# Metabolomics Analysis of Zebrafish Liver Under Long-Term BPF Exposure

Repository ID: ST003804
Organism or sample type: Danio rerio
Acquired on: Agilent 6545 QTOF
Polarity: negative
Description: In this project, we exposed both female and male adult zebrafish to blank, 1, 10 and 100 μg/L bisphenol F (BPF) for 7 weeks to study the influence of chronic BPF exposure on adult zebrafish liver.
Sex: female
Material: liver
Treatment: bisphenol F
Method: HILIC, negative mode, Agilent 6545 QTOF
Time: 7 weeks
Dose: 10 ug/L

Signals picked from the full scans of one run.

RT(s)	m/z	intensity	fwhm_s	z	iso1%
106	529.3	9.6e2	12	-	-
106	136.0	7.2e2	15	-	-
106	293.2	6.5e2	19	-	-
106	763.6	6.0e2	7	-	-
107	249.0	1.1e5	19	1	1
107	166.1	6.6e3	12	1	7
107	242.0	8.0e2	8	-	-
107	297.2	6.4e2	21	-	-
108	183.0	1.3e3	16	-	-
108	87.0	8.7e2	9	-	-
108	101.0	7.6e2	9	-	-
108	97.0	6.6e2	16	-	-
108	114.0	4.8e2	4	-	-
109	228.0	6.2e3	5	1	8
109	237.1	3.0e3	6	1	15
109	238.1	6.9e2	14	-	-
109	238.1	6.0e2	7	-	-
109	241.1	4.7e2	4	-	-
110	556.3	1.8e5	4	1	18
110	582.3	2.1e4	4	1	23
110	480.3	1.2e4	4	-	-
110	540.3	1.1e4	4	-	-
110	584.4	9.0e3	4	1	24
110	524.3	8.6e3	4	-	-
110	580.3	6.4e3	4	-	-
110	628.3	5.0e3	5	1	31
110	409.2	4.6e3	4	-	-
110	545.3	1.8e3	5	-	-
110	566.3	1.6e3	4	-	-
110	554.3	1.1e3	4	-	-
110	99.0	7.3e2	6	-	-
111	514.3	2.3e5	4	1	21
111	547.3	3.6e4	4	1	23
111	121.0	2.2e4	3	-	-
111	452.3	1.2e4	4	1	19
111	617.3	7.4e3	4	1	28
111	619.3	6.1e3	4	1	25
111	597.3	3.8e3	4	-	-
111	599.3	3.5e3	4	-	-
111	478.3	3.1e3	4	-	-
111	568.3	2.9e3	4	1	34
111	129.0	2.6e3	4	-	-
111	101.1	2.6e3	4	-	-
111	571.3	2.3e3	4	-	-
111	498.3	1.7e3	11	1	31
111	215.0	6.7e2	8	-	-
111	187.0	5.3e2	6	-	-
112	91.0	1.1e4	122	-	-
112	117.1	3.2e3	4	-	-
112	275.6	1.8e3	4	-	-
113	134.0	1.5e3	4	-	-
113	121.0	1.2e3	10	-	-
114	134.0	1.7e3	6	-	-
114	157.1	5.2e2	14	-	-
114	89.0	5.1e2	10	-	-
115	77.0	8.2e2	141	-	-
115	115.1	7.7e2	31	-	-
116	280.1	1.4e3	9	-	-
116	465.3	5.6e2	9	-	-
117	556.4	1.6e3	9	1	36
117	143.1	5.6e2	16	-	-
121	234.1	1.6e3	11	-	-
121	177.0	8.5e2	10	-	-
122	145.0	8.1e3	9	1	6
123	127.0	1.2e3	10	-	-
123	87.0	7.8e2	15	-	-
124	272.9	4.7e2	119	-	-
125	498.3	3.8e3	10	1	28
125	672.3	5.9e2	10	-	-
126	157.1	4.9e2	6	-	-
127	111.0	1.3e3	9	-	-
127	85.0	5.3e2	14	-	-
131	83.0	1.0e3	20	-	-
131	208.9	5.2e2	34	-	-
133	85.0	8.1e2	16	-	-
133	161.0	4.6e2	18	-	-
134	210.0	1.5e3	9	-	-
134	157.1	5.2e2	6	-	-
135	111.0	1.6e3	9	-	-
135	330.1	5.0e2	13	-	-
135	154.9	4.5e2	20	-	-
136	185.0	2.6e3	10	-	-
137	103.0	3.2e3	11	-	-
138	237.1	7.8e2	38	-	-
138	169.1	6.3e2	37	-	-
139	157.1	5.4e2	8	-	-
140	336.9	6.3e2	38	-	-
141	173.0	2.1e3	36	1	12
141	258.9	5.0e2	37	-	-
142	87.0	1.1e3	12	-	-
143	115.1	6.4e2	16	-	-
148	195.0	8.5e2	10	-	-
149	157.1	5.8e2	34	-	-
150	126.9	6.8e2	8	-	-
153	236.0	1.5e3	18	-	-
153	115.1	5.9e2	25	-	-
155	273.1	7.8e2	12	-	-
156	147.0	1.0e3	11	-	-
156	143.1	5.5e2	15	-	-
157	339.9	5.2e2	8	-	-
157	405.1	5.0e2	17	-	-
158	220.1	4.8e2	22	-	-
160	357.1	8.1e2	15	-	-
161	187.0	8.1e2	23	-	-
163	221.1	6.1e2	17	-	-
165	283.3	1.3e3	95	-	-
165	143.1	5.9e2	27	-	-
169	134.0	2.8e3	12	-	-
169	221.0	1.8e3	15	-	-
172	166.0	2.4e3	13	-	-
172	263.0	1.3e3	14	-	-
172	117.0	1.3e3	17	-	-
176	91.0	9.8e2	12	-	-
176	343.1	5.5e2	19	-	-
177	196.0	2.7e3	4	-	-
179	92.0	6.4e2	122	-	-
180	237.1	6.3e2	25	-	-
181	196.0	4.7e3	4	-	-
183	115.1	6.6e2	77	-	-
183	87.0	5.4e2	26	-	-
184	210.0	2.5e3	16	-	-
185	89.0	1.0e4	5	-	-
185	336.9	6.2e2	66	-	-
186	196.0	5.6e3	5	-	-
186	87.0	5.1e2	12	-	-
186	103.0	4.7e2	15	-	-
187	166.1	2.8e3	35	-	-
189	197.0	6.3e2	18	-	-
189	237.1	5.8e2	45	-	-
190	89.0	1.8e4	5	-	-
191	111.0	1.5e3	13	-	-
193	89.0	1.9e4	10	1	3
193	392.1	1.3e3	22	-	-
193	437.2	6.3e2	17	-	-
193	325.2	5.0e2	72	-	-
194	87.0	5.3e2	13	-	-
196	194.9	1.6e3	74	-	-
197	218.1	1.0e4	20	1	11
197	375.1	1.3e3	18	-	-
198	400.1	5.5e2	21	-	-
203	135.0	1.9e3	10	-	-
203	127.0	1.0e3	22	-	-
204	145.0	2.3e3	22	-	-
204	351.0	6.6e2	19	-	-
205	369.1	5.5e2	39	-	-
206	177.0	2.8e3	23	-	-
207	160.1	1.3e3	26	-	-
207	169.0	8.0e2	19	-	-
207	143.1	5.1e2	24	-	-
208	166.1	2.8e3	97	-	-
210	73.0	1.1e3	24	-	-
212	157.1	4.5e2	8	-	-
214	171.0	6.3e2	79	-	-
215	326.0	7.7e2	20	-	-
216	143.1	4.5e2	11	-	-
217	152.0	2.1e4	25	1	4
218	157.1	4.6e2	4	-	-
221	154.0	9.6e2	24	-	-
221	157.1	5.0e2	48	-	-
223	173.0	1.8e3	72	-	-
225	344.0	1.2e3	21	-	-
225	85.0	4.5e2	7	-	-
229	190.0	5.4e2	21	-	-
230	173.0	1.8e3	18	-	-
230	229.0	7.8e2	17	-	-
231	129.0	2.9e3	19	-	-
231	99.0	2.0e3	18	-	-
231	111.0	9.3e2	17	-	-
231	149.0	8.0e2	34	-	-
231	347.0	4.9e2	10	-	-
232	227.0	2.0e3	19	-	-
232	191.0	1.6e3	38	-	-
232	365.0	5.1e2	12	-	-
232	71.0	4.5e2	25	-	-
232	338.0	4.5e2	10	-	-
233	164.1	3.2e3	16	-	-
233	113.0	9.4e2	22	-	-
233	356.1	6.9e2	12	-	-
235	85.0	5.5e2	14	-	-
236	254.0	7.8e2	19	-	-
238	317.0	5.1e2	6	-	-
239	293.2	4.9e2	118	-	-
243	178.1	7.6e3	9	1	7
243	116.1	3.3e3	10	-	-
243	169.1	1.4e3	17	-	-
244	162.1	1.1e3	9	-	-
246	384.2	7.8e2	7	-	-
248	267.1	8.0e3	9	1	11
249	130.1	1.4e4	10	1	8
249	135.0	5.8e3	10	-	-
250	158.1	1.2e3	12	-	-
250	202.1	1.0e3	10	-	-
251	264.1	8.1e2	10	-	-
251	204.1	6.0e2	10	-	-
251	470.2	5.6e2	7	-	-
252	160.1	1.3e3	10	-	-
253	144.1	8.3e2	11	-	-
254	126.0	7.2e2	9	-	-
258	320.1	1.8e3	14	1	17
259	317.0	1.7e3	25	-	-
